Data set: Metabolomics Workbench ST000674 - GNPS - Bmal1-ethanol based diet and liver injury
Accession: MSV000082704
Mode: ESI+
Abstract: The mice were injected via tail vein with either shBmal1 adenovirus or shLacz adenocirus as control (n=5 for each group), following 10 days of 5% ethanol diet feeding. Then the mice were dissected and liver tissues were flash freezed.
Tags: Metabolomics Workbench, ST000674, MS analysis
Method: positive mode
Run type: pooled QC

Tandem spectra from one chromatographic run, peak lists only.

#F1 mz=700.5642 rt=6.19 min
M/Z	264.2699	282.2789	502.5023	520.5110	538.5212	682.5638	700.5729
rel. int.	39	4	11	45	6	100	44

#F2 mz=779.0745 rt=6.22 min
M/Z	184.0741	692.5034	729.5855	732.5428	732.5747	733.5524	734.5685	751.5734	769.4751	779.0668
rel. int.	74	32	100	33	14	52	18	99	17	38

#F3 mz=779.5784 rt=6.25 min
M/Z	184.0733	596.4681	720.4661	729.5875	730.5871	732.5583	733.5570	734.5589	751.5718	752.5791
rel. int.	100	22	24	29	23	29	62	48	21	24

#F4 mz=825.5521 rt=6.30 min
M/Z	184.0734	478.3256	550.3322	623.4800	623.5064	697.4194	767.5560	767.5773	806.5582	825.5480
rel. int.	7	9	14	4	3	5	5	6	5	100

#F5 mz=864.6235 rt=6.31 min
M/Z	184.0729	806.5699	864.6262
rel. int.	13	100	18

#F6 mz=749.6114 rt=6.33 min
M/Z	184.0731	361.2749	362.2796	388.2607	389.2626	608.5165	717.5927	739.5697	740.5826	749.6115
rel. int.	42	14	15	11	9	16	4	3	3	100

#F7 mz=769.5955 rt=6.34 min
M/Z	184.0731	579.5344	580.5374	752.5499	758.5694
rel. int.	5	11	100	8	7

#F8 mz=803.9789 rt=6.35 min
M/Z	146.9814	184.0737	599.4999	621.4847	745.4801	758.5690	782.5664	783.5745	784.5806
rel. int.	5	54	11	100	95	28	96	48	20

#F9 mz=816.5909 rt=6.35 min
M/Z	184.0731	758.5679	782.5663	816.5999
rel. int.	19	100	4	36

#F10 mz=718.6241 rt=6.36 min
M/Z	184.0738	185.0769	700.5844
rel. int.	100	21	4

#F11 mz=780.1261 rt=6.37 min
M/Z	184.0735	185.0759	575.5084	597.4866	721.4729	758.5696	759.5701	760.5757
rel. int.	82	8	9	32	44	78	100	64

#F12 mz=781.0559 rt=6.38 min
M/Z	146.9812	184.0737	597.4846	598.4926	721.4767	722.4838	758.5705	759.5753	760.5755	761.5809
rel. int.	16	100	57	45	70	62	74	38	51	26

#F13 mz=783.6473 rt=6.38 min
M/Z	125.0004	184.0729	185.0758	781.0632
rel. int.	8	100	39	7

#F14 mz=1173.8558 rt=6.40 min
M/Z	184.0750	758.5687	759.5758	780.5452	781.5594	782.5713	783.5765	806.5574	808.5807	1173.8488
rel. int.	25	98	45	49	25	100	61	23	37	30

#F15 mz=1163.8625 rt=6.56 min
M/Z	184.0730	758.5704	759.5723	760.5788	783.5682	784.5825	785.5894	808.5809	809.5876
rel. int.	14	53	38	8	5	100	51	4	4

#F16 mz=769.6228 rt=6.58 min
M/Z	184.0734	580.5394	586.4922	597.4911	626.5239	627.5237	628.5268	710.4811	721.4724	758.5682
rel. int.	71	6	7	17	6	5	23	5	17	100

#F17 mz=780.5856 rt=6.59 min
M/Z	146.9814	184.0737	575.5027	597.4851	639.5261	721.4800	758.5703	759.5739
rel. int.	8	80	18	77	5	100	85	74

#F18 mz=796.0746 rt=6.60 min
M/Z	184.0732	623.4997	624.5094	747.5052	748.4969	783.5573	784.5840	785.5887	786.5868	796.0715
rel. int.	100	11	5	8	8	5	68	56	4	12

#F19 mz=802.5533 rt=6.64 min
M/Z	184.0734	674.4394	742.5778	743.4987	749.4633	784.5898	785.5957	786.5945	796.5204	802.5635
rel. int.	27	3	6	3	3	12	10	3	3	100

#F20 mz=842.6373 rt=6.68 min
M/Z	184.0736	784.5853	842.6361
rel. int.	12	100	18

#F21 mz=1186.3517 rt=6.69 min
M/Z	758.5859	780.5591	784.5854	785.5884	786.5947	806.5668	807.5691	808.5812	830.5599	1186.3470
rel. int.	11	11	34	17	12	35	13	19	12	100

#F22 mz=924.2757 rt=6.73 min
M/Z	266.9985	281.0483	341.0197	355.0693	371.1012	429.0868	445.1215	889.2290	889.2601	924.2686
rel. int.	4	4	10	26	26	20	16	8	7	100

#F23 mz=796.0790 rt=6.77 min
M/Z	184.0738	623.5038	624.5025	747.4998	748.4957	766.5703	780.5495	784.5891	785.5884	796.0675
rel. int.	100	7	5	9	8	5	4	46	44	22

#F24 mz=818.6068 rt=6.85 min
M/Z	184.0734	760.5861	818.6066
rel. int.	21	32	100

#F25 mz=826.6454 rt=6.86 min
M/Z	184.0735	768.5896	826.6366
rel. int.	17	100	40

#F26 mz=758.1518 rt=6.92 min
M/Z	184.0733
rel. int.	100

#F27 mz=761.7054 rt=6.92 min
M/Z	125.0010	184.0735	185.0760	759.1541
rel. int.	9	100	41	11

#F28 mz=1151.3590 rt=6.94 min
M/Z	184.0736	723.4823	760.5859	761.5947	782.5658	783.5710	1151.3563
rel. int.	8	7	81	7	100	10	41

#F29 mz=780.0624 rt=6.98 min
M/Z	184.0729	478.3339	504.3429	596.5533	638.5587	639.5578	651.9427	760.5806	761.6014	780.0580
rel. int.	59	12	13	3	7	3	5	25	3	100

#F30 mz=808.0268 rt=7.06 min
M/Z	184.0739	185.0753	603.5298	625.5198	749.5084	786.6009	787.6053	788.6097
rel. int.	62	6	5	24	32	68	100	33

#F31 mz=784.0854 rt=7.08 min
M/Z	125.0016	184.0735	185.0776	760.5711
rel. int.	4	100	5	5

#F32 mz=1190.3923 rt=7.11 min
M/Z	184.0730	625.5179	749.5137	786.6011	787.6061	808.5812	809.5845	1190.3810
rel. int.	6	5	7	67	5	100	7	33

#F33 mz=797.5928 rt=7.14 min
M/Z	184.0736	185.0768	625.5168	749.5107	786.5992	787.6028
rel. int.	81	7	11	15	100	8

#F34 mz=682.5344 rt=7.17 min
M/Z	203.1800	269.2272	287.2370	311.2375	337.2734	361.2726	622.3139	647.5057	665.5172	682.5403
rel. int.	6	7	5	9	34	35	4	77	48	100

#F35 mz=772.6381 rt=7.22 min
M/Z	184.0737	185.0768	629.5515	630.5529	631.5582	754.6214
rel. int.	100	11	5	7	60	11

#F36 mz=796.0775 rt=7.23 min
M/Z	184.0736	185.0771	654.5542	655.5524	782.5643	783.5694	786.5993	787.6070	788.6072	796.0750
rel. int.	100	9	25	7	39	28	39	58	28	20

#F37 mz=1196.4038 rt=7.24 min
M/Z	749.5146	774.5875	786.6027	787.6016	788.5988	796.5820	797.5803	808.5858	809.5771	810.5693
rel. int.	10	9	66	12	11	13	14	100	50	9

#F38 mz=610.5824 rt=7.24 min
M/Z	59.0653	283.2629	312.2655	314.2745	315.2795	337.2701	369.3486	575.4975	593.5071	610.5823
rel. int.	7	8	4	7	4	4	8	61	14	100

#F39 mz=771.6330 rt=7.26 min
M/Z	184.0739	629.5541	630.5553	771.6236
rel. int.	28	2	31	100

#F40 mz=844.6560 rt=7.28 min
M/Z	184.0730	786.6018
rel. int.	14	100

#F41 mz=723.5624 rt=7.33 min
M/Z	580.5393	581.5406	582.5453	723.5668
rel. int.	27	22	100	96

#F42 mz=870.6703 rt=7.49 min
M/Z	184.0736	812.6189	870.6667
rel. int.	11	100	25

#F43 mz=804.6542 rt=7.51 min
M/Z	184.0722	663.5668	745.4747	746.6037
rel. int.	18	6	5	100

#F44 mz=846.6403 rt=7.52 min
M/Z	184.0734	788.6162	846.6412
rel. int.	18	100	75

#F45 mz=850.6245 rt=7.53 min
M/Z	184.0736	762.6019	763.6039	768.5989	792.6205	850.6348
rel. int.	15	7	45	3	5	100

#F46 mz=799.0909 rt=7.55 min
M/Z	184.0730	185.0760	763.6115	784.5775	785.5866	786.5834	786.6119	788.6071	789.6169	799.1011
rel. int.	100	16	13	18	32	14	14	19	38	39

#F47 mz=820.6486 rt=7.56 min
M/Z	184.0738	762.6011
rel. int.	22	100

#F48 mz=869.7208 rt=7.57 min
M/Z	184.0737	811.6677	869.7161
rel. int.	15	100	12

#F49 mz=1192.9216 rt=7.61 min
M/Z	784.5880	786.6026	788.6136	789.6107	807.6338	808.5976	810.6065	811.5967	834.6497	1192.9094
rel. int.	9	6	17	9	10	7	22	16	6	100

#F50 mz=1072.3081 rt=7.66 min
M/Z	281.0532	341.0186	355.0702	371.1012	429.0878	445.1215	503.1091	519.1368	1037.2708	1072.3057
rel. int.	4	3	13	15	9	9	7	3	9	100

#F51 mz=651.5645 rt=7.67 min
M/Z	59.0635	356.2870	369.3388	370.3594	633.5557	651.5668
rel. int.	17	4	2	1	2	100

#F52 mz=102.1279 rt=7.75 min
M/Z	58.0681	60.0484	60.0844	74.0985	102.1296
rel. int.	15	82	12	9	100

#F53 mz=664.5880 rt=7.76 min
M/Z	495.2634	496.2650	551.3315	552.3285	608.3956	629.5380	646.6130	647.5419	647.5625	664.5826
rel. int.	3	9	3	9	11	25	5	9	5	100

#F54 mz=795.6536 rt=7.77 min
M/Z	184.0738	612.5698	736.5626
rel. int.	8	50	100

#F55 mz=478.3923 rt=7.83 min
M/Z	88.1139	478.3901
rel. int.	100	82

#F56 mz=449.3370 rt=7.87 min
M/Z	59.0644	162.9446	262.2481	410.2988	419.3130	419.8145	449.3413
rel. int.	66	10	8	34	98	6	100

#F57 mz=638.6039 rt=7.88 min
M/Z	283.2646	311.2948	313.2780	337.2775	339.2789	603.5308	620.6064	621.3160	621.5473	638.6082
rel. int.	11	12	1	1	1	12	1	1	1	100

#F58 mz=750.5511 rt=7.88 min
M/Z	88.1131	369.3516	453.3666	477.3634	479.3687	607.5615	608.5709	609.5775	669.5487	707.5026
rel. int.	10	35	5	6	7	6	19	100	6	6

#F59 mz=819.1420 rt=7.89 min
M/Z	184.0681	184.0759	760.5623	760.5955	760.6271	777.5938	799.6616	815.6447	816.6989	819.1407
rel. int.	8	5	11	7	9	6	5	6	4	100

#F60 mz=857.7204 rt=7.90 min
M/Z	184.0733	799.6628	857.7107
rel. int.	17	100	21

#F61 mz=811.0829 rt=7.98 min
M/Z	184.0734	262.2542	626.5870	627.5892	630.6216	750.5861	751.5815	752.5775	792.6682	808.5871
rel. int.	26	9	10	57	18	8	100	8	43	7

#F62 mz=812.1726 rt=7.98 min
M/Z	184.0723	652.5974	751.5753	752.5873	777.6053	787.6708	788.6679	809.6487	810.6539	812.1638
rel. int.	100	14	16	16	16	59	61	83	83	48

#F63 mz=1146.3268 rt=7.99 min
M/Z	281.0514	341.0201	355.0703	371.0996	429.0878	445.1171	503.1035	519.1368	1111.2820	1146.3237
rel. int.	5	4	17	14	12	9	5	2	10	100

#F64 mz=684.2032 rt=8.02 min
M/Z	147.0657	207.0324	221.0834	266.9998	281.0513	341.0172	355.0708	400.9904	429.0892	684.2031
rel. int.	2	2	4	2	3	16	10	2	27	100

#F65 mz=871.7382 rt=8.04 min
M/Z	184.0733	813.6852	871.7355
rel. int.	17	100	17

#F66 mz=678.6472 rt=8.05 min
M/Z	59.0644	379.2856	381.2989	383.3231	580.5352	601.5174	602.5800	603.5311	661.5194	678.6541
rel. int.	12	16	21	5	5	14	6	5	6	100

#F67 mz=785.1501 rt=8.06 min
M/Z	184.0731	185.0766	644.6101	750.5790	759.5714	759.6423	760.5833	781.5492	782.5509	782.5789
rel. int.	100	7	19	13	15	10	30	13	9	20

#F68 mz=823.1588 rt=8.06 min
M/Z	184.0738	626.5882	627.5854	652.5931	750.5717	776.5975	777.5945	809.6517	810.6529	823.1554
rel. int.	22	13	11	12	23	25	19	100	92	40

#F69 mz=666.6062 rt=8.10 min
M/Z	339.2899	340.2947	366.3090	367.3129	369.3492	603.5949	631.5521	648.6375	649.5731	666.6039
rel. int.	3	2	3	2	12	2	14	4	3	100

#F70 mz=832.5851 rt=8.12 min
M/Z	184.0748	649.5199	652.6469	669.6627	670.6653	773.5109	774.6371	797.6705	803.1225	832.5934
rel. int.	8	8	8	6	16	10	35	5	5	100

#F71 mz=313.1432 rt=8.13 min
M/Z	91.0562	149.0251	205.0867	313.1463
rel. int.	62	100	29	16

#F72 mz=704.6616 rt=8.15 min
M/Z	59.0640	184.0739	185.0748	335.2221	336.2307	369.3533	370.3583	646.6158	686.5598	704.6634
rel. int.	8	72	12	6	5	21	16	8	5	100

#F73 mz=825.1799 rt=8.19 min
M/Z	184.0732	185.0758	652.6002	653.6002	776.5924	777.5957	813.6853	814.6922	819.6464	825.1680
rel. int.	81	5	17	10	28	26	92	100	4	50

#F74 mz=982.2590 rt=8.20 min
M/Z	266.9969	281.0489	341.0172	355.0696	371.1004	429.0902	445.1185	503.1127	519.1360	982.2609
rel. int.	2	4	5	15	19	10	12	3	3	100

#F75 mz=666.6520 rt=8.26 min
M/Z	59.0634	337.2729	369.3464	630.6121	631.5603	648.6238	649.5593	666.6441
rel. int.	5	5	25	7	74	23	7	100

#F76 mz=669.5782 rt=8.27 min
M/Z	59.0621	633.6387	634.5529
rel. int.	100	44	33

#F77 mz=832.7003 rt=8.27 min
M/Z	184.0727	385.2729	448.3556	519.4447	597.4853	649.5212	773.5219	774.6364	797.6639	832.6887
rel. int.	7	6	5	4	8	4	3	10	42	100

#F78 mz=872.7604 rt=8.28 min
M/Z	184.0719	689.5889	813.5777	814.6878
rel. int.	15	11	42	100

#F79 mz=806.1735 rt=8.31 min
M/Z	184.0725	750.5779	751.5809	764.5728	765.5978	787.6695	788.6176	788.6642	801.6826	802.6821
rel. int.	100	16	18	17	20	58	21	59	95	83

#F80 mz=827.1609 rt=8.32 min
M/Z	184.0728	612.6005	618.6194	619.6254	630.6223	631.6304	767.6047	797.6188	823.6708	827.1566
rel. int.	22	2	1	1	1	1	2	4	1	100

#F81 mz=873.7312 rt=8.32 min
M/Z	59.0640	184.0728	690.5913	786.6012	814.5796	814.6699	815.6289	815.6921
rel. int.	6	24	12	68	78	6	20	100

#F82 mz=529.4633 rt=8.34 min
M/Z	147.0411	165.0555	203.1041	221.1164	259.1678	277.1722	446.2390	469.3101	473.4077	529.4623
rel. int.	12	24	17	27	28	9	5	9	9	100

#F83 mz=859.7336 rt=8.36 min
M/Z	184.0732	801.6819	824.6830
rel. int.	15	100	29

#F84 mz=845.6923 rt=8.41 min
M/Z	184.0743	407.1906	758.5691	787.6045	787.6700	789.6165	810.6623	810.6960	828.6660	845.6873
rel. int.	18	3	41	35	24	6	3	3	15	100

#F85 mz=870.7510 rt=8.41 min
M/Z	184.0744	561.4763	614.6426	687.5708	783.5682	794.6731	811.5394	812.6121	835.6783	835.7009
rel. int.	31	13	15	16	28	17	19	100	49	21

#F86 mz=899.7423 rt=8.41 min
M/Z	59.0644	715.6026	716.6021	716.6264	812.6021	812.6313	839.5927	840.5967	882.6916	899.7433
rel. int.	5	2	5	3	4	4	6	33	2	100

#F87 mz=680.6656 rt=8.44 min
M/Z	59.0637	381.3009	383.3155	407.3156	519.4413	547.4738	575.5046	604.6080	663.4526	680.6675
rel. int.	13	7	9	6	3	3	6	4	10	100

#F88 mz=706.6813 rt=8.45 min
M/Z	59.0636	184.0756	264.2697	370.3560	612.6014	629.5338	630.6150	689.5737	706.6842
rel. int.	11	1	1	1	1	1	3	1	100

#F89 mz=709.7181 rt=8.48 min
M/Z	88.1136	236.2411	264.2703	552.3241	604.6028	622.6097	692.5078	709.7178
rel. int.	30	2	2	2	16	9	1	100

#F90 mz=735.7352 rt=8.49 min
M/Z	88.1143	184.0737	264.2685	339.2919	369.3461	612.6007	630.6281	648.6370	718.5545	735.7343
rel. int.	23	9	3	3	2	5	15	2	4	100

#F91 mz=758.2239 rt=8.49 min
M/Z	147.0652	207.0319	221.0840	281.0514	341.0177	355.0696	415.0351	429.0898	503.1076	758.2218
rel. int.	2	2	4	17	7	5	5	9	13	100

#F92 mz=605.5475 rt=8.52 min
M/Z	121.1040	236.2402	237.2416	264.2632	265.2557	279.1216	335.1860	587.5620	587.5979	605.5526
rel. int.	1	3	3	2	1	1	3	1	3	100

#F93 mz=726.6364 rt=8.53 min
M/Z	369.3516	369.3878	372.3647	441.2330	543.4805	543.5022	667.4549	667.4841	709.5135	726.6385
rel. int.	11	1	1	1	2	2	1	1	1	100

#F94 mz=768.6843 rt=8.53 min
M/Z	88.1132	184.0732	310.3161	361.2804	369.3466	579.5139	627.5383	709.5146	750.5526	768.6866
rel. int.	17	19	7	7	5	1	13	10	2	100

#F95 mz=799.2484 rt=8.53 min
M/Z	59.0665	184.0740	654.6155	759.5725	760.5818	780.5591	781.5647	782.5692	787.6610	799.2446
rel. int.	6	25	6	4	10	8	11	25	4	100

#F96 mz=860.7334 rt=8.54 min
M/Z	184.0745	387.2906	545.4605	547.4728	597.4896	801.5891	802.6912	807.6833	825.6964	860.7255
rel. int.	6	5	9	9	11	5	26	6	79	100

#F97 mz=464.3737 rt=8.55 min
M/Z	74.0979	85.1028	171.1386	343.0114	429.0888	431.0914	434.3333	435.3212	464.3712
rel. int.	46	10	4	40	17	31	46	17	100

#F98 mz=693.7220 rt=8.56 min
M/Z	88.1134	262.2535	612.6048	630.6180	648.6287	658.5897	676.5930	693.7173
rel. int.	8	23	7	100	58	6	4	27

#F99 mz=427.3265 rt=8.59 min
M/Z	162.9477	184.0730	222.0268	264.2714	264.2827	295.2095	308.2127	406.3382	418.3188	427.3271
rel. int.	12	2	2	8	4	2	2	6	35	100

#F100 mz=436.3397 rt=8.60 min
M/Z	57.0721	149.0225	167.0368	391.2832	436.3421
rel. int.	4	76	11	55	100

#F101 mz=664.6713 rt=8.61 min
M/Z	59.0637	278.2816	279.2883	280.2916	552.3346	616.6298	629.5347	646.6404	647.6691	664.6688
rel. int.	7	14	19	6	8	5	40	100	9	66

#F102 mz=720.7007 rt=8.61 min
M/Z	59.0626	161.1285	184.0745	335.2200	369.3545	370.3575	579.5335	633.6353	703.5672	720.6981
rel. int.	9	4	18	4	14	4	64	4	8	100

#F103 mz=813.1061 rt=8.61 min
M/Z	184.0725	778.6041	787.6274	787.6765	788.6207	802.7055	809.6463	810.5530	810.6027	810.6364
rel. int.	100	8	20	9	11	9	10	11	8	15

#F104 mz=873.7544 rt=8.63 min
M/Z	184.0732	815.6997	838.7019
rel. int.	16	100	6

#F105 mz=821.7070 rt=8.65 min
M/Z	184.0722	608.6303	638.5930	638.6420	704.5687	762.6355	763.6041	786.6725	804.7152	821.7084
rel. int.	1	1	1	5	1	17	2	1	1	100

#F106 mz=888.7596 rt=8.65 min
M/Z	547.4620	597.4849	598.4957	599.5012	801.6718	815.7045	825.6956	853.7161	888.7555
rel. int.	2	6	3	4	3	6	18	59	100

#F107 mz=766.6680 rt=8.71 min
M/Z	88.1134	184.0747	577.5220	707.5021	766.6708
rel. int.	16	1	1	1	100

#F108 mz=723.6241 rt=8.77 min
M/Z	59.0630	88.1143	369.3539	370.3524	632.6141	688.5775	706.4744	706.5024	706.5369	723.6256
rel. int.	18	4	20	19	3	4	3	7	4	100

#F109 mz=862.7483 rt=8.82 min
M/Z	261.2236	545.4615	549.4889	571.4776	573.4909	599.5043	809.7047	827.7116	862.7418
rel. int.	5	5	21	9	7	8	7	100	97

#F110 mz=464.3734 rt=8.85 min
M/Z	74.0990	88.1124	417.3191	425.3310	434.3157	434.3366	464.3698
rel. int.	100	13	20	15	10	70	87

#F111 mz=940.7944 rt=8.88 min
M/Z	595.4720	597.4926	601.5121	853.6868	859.7256	877.7295	905.7531	922.7639	922.7879	940.7903
rel. int.	3	2	2	5	1	18	14	1	1	100

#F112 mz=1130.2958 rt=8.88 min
M/Z	267.0017	281.0510	297.0850	341.0182	355.0698	371.1019	429.0876	445.1211	519.1371	1130.2963
rel. int.	1	3	1	3	12	15	7	12	2	100

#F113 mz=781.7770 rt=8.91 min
M/Z	132.1383	598.4961	722.4821	722.5386	746.6302	781.7773
rel. int.	100	6	9	6	13	74

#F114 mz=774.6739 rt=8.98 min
M/Z	88.1126	184.0736	185.0759	575.5019	756.5500	756.5701	757.5921
rel. int.	100	96	7	9	13	5	11

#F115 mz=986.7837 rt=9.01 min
M/Z	88.1135	339.2896	621.4906	623.5098	625.5199	647.5015	649.5204	651.5267	951.7404
rel. int.	8	8	5	19	75	10	17	7	100

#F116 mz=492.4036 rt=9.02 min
M/Z	60.0848	102.1289	251.0435	307.0974	363.1718	397.0866	411.0934	419.2356	475.2981	492.4077
rel. int.	4	100	9	5	15	4	5	9	24	44

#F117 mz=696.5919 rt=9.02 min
M/Z	293.2101	311.2262	369.3520	370.3553	397.3312	581.5421	661.6071	678.6716	679.5694	696.5848
rel. int.	6	6	67	15	5	18	4	8	4	100

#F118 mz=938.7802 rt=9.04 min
M/Z	311.2368	575.5029	576.5044	577.5110	601.5211	621.4886	623.5024	647.5045	903.7444	938.7794
rel. int.	4	14	6	6	20	7	10	10	100	56
